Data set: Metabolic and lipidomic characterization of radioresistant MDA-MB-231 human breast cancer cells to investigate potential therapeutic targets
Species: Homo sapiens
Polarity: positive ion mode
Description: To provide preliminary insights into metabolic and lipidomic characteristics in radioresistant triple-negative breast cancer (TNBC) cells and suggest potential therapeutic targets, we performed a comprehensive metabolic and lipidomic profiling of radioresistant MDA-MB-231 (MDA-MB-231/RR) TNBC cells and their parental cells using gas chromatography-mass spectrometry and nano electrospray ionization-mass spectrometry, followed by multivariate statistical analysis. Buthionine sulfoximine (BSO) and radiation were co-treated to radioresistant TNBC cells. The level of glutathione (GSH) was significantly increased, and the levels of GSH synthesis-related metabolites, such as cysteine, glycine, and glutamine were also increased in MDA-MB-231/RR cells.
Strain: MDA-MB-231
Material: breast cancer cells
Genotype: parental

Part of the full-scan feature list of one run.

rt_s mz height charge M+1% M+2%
73 758.6 3.5e4 - - -
73 785.8 3.4e4 - - -
73 592.7 3.2e4 1 55 -
73 760.4 8.9e4 1 58 -
73 507.5 3.6e4 - - -
73 800.7 6.3e4 - - -
73 800.6 5.0e4 - - -
73 787.0 8.6e4 - - -
74 786.6 9.8e4 - - -
74 1010.3 4.3e4 - - -
74 594.5 3.5e4 - - -
74 803.3 7.1e4 - - -
74 732.4 4.8e4 1 38 -
74 818.4 4.5e4 - - -
74 818.3 3.3e4 - - -
74 734.5 3.2e4 1 52 -
74 785.8 3.7e4 - - -
74 610.8 4.0e4 - - -
74 563.1 4.0e4 1 28 -
74 1011.0 1.1e5 - - -
74 720.4 4.0e4 - - -
74 1013.0 4.5e4 - - -
74 758.6 3.3e4 1 73 -
75 761.6 4.8e4 - - -
75 784.6 3.3e4 - - -
75 803.0 8.7e4 - - -
75 801.2 6.1e4 - - -
75 788.2 5.8e4 1 55 -
75 800.3 4.0e4 - - -
75 610.8 3.6e4 - - -
75 819.1 6.0e4 - - -
75 1011.8 7.1e4 - - -
75 578.6 3.3e4 - - -
76 1012.4 8.0e4 - - -
76 761.3 5.0e4 - - -
76 788.8 3.9e4 - - -
76 594.6 3.8e4 1 59 -
76 1013.5 4.4e4 - - -
76 800.2 3.7e4 - - -
76 610.1 3.4e4 - - -
76 817.9 3.4e4 - - -
76 803.0 8.9e4 - - -
76 802.7 8.8e4 - - -
77 801.8 4.1e4 - - -
77 746.5 3.6e4 - - -
77 720.2 3.5e4 - - -
77 760.7 9.1e4 - - -
77 787.0 1.0e5 - - -
77 786.0 4.6e4 - - -
77 1012.1 8.8e4 - - -
77 1010.8 7.7e4 - - -
77 800.7 6.1e4 - - -
77 818.6 5.4e4 - - -
77 507.6 5.0e4 - - -
78 1011.6 1.1e5 - - -
78 800.9 7.5e4 - - -
78 761.5 5.1e4 - - -
78 507.5 5.0e4 - - -
78 1010.4 4.8e4 - - -
78 758.3 3.2e4 - - -
78 579.0 3.4e4 - - -
78 804.0 5.5e4 - - -
78 1009.4 4.3e4 - - -
78 803.3 8.6e4 - - -
78 760.5 1.0e5 - - -
78 759.0 3.2e4 - - -
78 1012.5 8.2e4 - - -
78 732.6 5.5e4 - - -
79 595.2 3.6e4 - - -
79 800.2 3.7e4 - - -
79 801.7 5.4e4 - - -
79 758.6 3.9e4 - - -
79 733.7 3.3e4 - - -
79 782.5 3.2e4 - - -
79 507.6 5.3e4 1 45 -
79 784.7 3.3e4 - - -
79 819.0 6.5e4 1 56 -
80 1010.4 5.7e4 - - -
80 786.9 1.0e5 - - -
80 800.3 5.0e4 - - -
80 762.6 3.5e4 1 30 29
80 759.4 3.4e4 - - -
80 611.3 3.3e4 - - -
80 786.3 6.2e4 - - -
80 788.4 5.5e4 - - -
80 734.5 3.6e4 - - -
80 1010.7 8.1e4 - - -
80 720.3 4.5e4 1 59 -
80 816.7 3.3e4 1 71 -
80 789.2 3.3e4 - - -
80 608.9 3.2e4 - - -
80 1011.2 1.3e5 1 67 -
80 802.8 8.9e4 - - -
80 802.3 6.4e4 - - -
80 819.1 6.4e4 - - -
80 804.2 6.3e4 - - -
80 758.6 5.0e4 - - -
80 1009.2 4.2e4 - - -
80 746.5 3.3e4 - - -
81 594.8 4.3e4 - - -
81 787.7 8.6e4 1 53 -
81 819.9 4.2e4 - - -
81 611.0 3.4e4 - - -
81 801.2 6.7e4 - - -
81 1012.0 5.7e4 - - -
81 759.9 4.5e4 - - -
81 759.4 3.2e4 - - -
81 760.5 1.1e5 - - -
81 759.1 3.8e4 - - -
81 732.5 6.0e4 1 51 -
81 720.5 3.7e4 - - -
81 819.7 4.7e4 - - -
82 1012.2 8.6e4 1 60 -
82 800.9 6.6e4 - - -
82 593.0 3.9e4 - - -
82 787.8 6.4e4 - - -
82 786.3 7.9e4 - - -
82 578.7 3.5e4 - - -
82 786.8 1.0e5 - - -
82 803.5 5.7e4 - - -
82 507.6 5.5e4 - - -
83 610.4 3.2e4 - - -
83 786.9 1.0e5 - - -
83 746.5 3.3e4 1 63 -
83 611.0 3.7e4 - - -
83 802.9 9.3e4 - - -
83 800.9 5.9e4 - - -
83 800.2 4.2e4 - - -
83 532.2 3.4e4 - - -
83 1011.5 1.1e5 - - -
83 732.5 6.9e4 - - -
83 761.5 6.6e4 1 42 -
83 1013.2 5.6e4 - - -
83 820.3 3.6e4 1 77 -
83 720.4 3.6e4 1 45 -
84 1012.6 7.3e4 - - -
84 784.7 3.9e4 - - -
84 804.6 3.9e4 - - -
84 818.3 4.2e4 - - -
85 801.9 5.1e4 - - -
85 609.0 3.8e4 - - -
85 610.5 3.5e4 - - -
85 1010.4 4.8e4 - - -
85 732.6 4.7e4 - - -
85 507.6 5.1e4 - - -
85 800.3 4.9e4 - - -
85 563.2 3.2e4 1 57 -
86 1013.9 3.4e4 - - -
86 802.2 6.4e4 - - -
86 758.5 3.8e4 1 47 -
86 788.0 6.4e4 1 70 -
86 819.8 3.9e4 - - -
86 1010.7 5.9e4 - - -
86 761.4 4.9e4 - - -
86 800.1 3.2e4 - - -
86 800.7 5.8e4 - - -
87 506.6 1.3e5 1 37 -
87 804.1 5.1e4 - - -
87 786.1 5.6e4 - - -
87 819.4 5.3e4 - - -
87 761.4 5.1e4 1 58 -
87 802.3 6.9e4 - - -
87 761.9 3.8e4 - - -
88 1012.3 9.3e4 - - -
88 787.6 6.9e4 - - -
88 1009.3 3.9e4 - - -
88 1012.6 7.2e4 - - -
88 734.6 3.5e4 - - -
88 733.5 3.2e4 - - -
89 1010.8 6.8e4 - - -
89 818.9 6.5e4 - - -
89 789.3 3.5e4 - - -
89 784.7 3.4e4 - - -
89 732.6 5.7e4 - - -
89 818.5 3.9e4 - - -
89 563.2 3.7e4 - - -
89 720.6 3.5e4 - - -
89 1011.9 8.7e4 - - -
89 788.2 5.3e4 - - -
89 820.0 3.9e4 1 61 -
89 758.7 3.4e4 - - -
89 820.5 3.3e4 - - -
89 1011.1 1.1e5 1 81 -
89 801.3 6.4e4 - - -
89 786.9 9.4e4 - - -
90 1013.3 5.2e4 - - -
90 594.9 3.5e4 - - -
91 786.8 8.9e4 - - -
91 818.6 5.4e4 - - -
91 819.3 5.0e4 1 52 -
91 803.7 4.4e4 1 73 -
92 801.7 4.9e4 - - -
92 1010.8 7.6e4 - - -
92 1009.3 3.5e4 - - -
92 761.5 6.4e4 - - -
92 1064.6 3.3e4 - - -
92 1011.4 1.1e5 1 79 -
92 802.5 7.6e4 - - -
92 1011.4 1.2e5 1 77 -
92 800.9 6.5e4 - - -
